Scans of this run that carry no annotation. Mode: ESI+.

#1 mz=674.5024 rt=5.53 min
674.4990 100
656.4005 31
555.2166 34
308.9987 31
279.1790 28
187.1092 36
159.1397 43
150.0985 29
133.0844 33
123.0396 29

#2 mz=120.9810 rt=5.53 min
102.0292 100
97.0279 71
88.0204 95
81.0419 86

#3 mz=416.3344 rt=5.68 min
416.3329 100
414.2475 31
339.2425 23
277.0043 27
275.2404 23
251.1146 32
195.1391 22
163.1444 28
145.0539 29
133.0661 22

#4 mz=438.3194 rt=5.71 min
438.3182 100
436.2179 39
395.2086 37
370.8720 38
351.1574 35
285.8953 40
219.2097 35
217.1865 43
158.9693 47
128.1163 40

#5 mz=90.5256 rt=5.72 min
88.0235 100

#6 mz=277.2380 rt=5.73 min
265.8923 22
255.9163 19
217.1016 78
201.1440 33
171.1445 100
82.9427 9

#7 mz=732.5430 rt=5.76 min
732.5390 100
715.5195 29
592.0492 28
527.0297 33
365.1937 28
177.1094 27
171.1757 31
159.1498 33
117.0896 56
77.0584 33

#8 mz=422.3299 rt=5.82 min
422.3272 89
371.1013 89
335.1650 92
279.1555 77
201.1691 84
191.0727 78
173.1474 81
139.1113 80
125.0320 100
109.1033 77

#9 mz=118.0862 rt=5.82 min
118.0865 100
90.0593 28

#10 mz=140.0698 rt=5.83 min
120.9820 100
102.9718 77
85.1037 49
84.9585 70
77.0059 53

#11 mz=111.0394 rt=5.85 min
111.0432 100
108.0159 67
88.0261 82
87.0069 69
74.9733 46

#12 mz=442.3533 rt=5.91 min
442.3507 100
381.2687 32
277.0143 30
204.1293 30
173.1580 31
155.1427 35
116.1253 30
115.1100 27
101.0596 28
93.0686 29

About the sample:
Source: Homo sapiens
MS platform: maXis
Clinical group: healthy
Material: skin swab, Armpit
Treatment: personal products resumed
Method: C18 positive ESI, maXis Q-TOF
Time: week 9
Title: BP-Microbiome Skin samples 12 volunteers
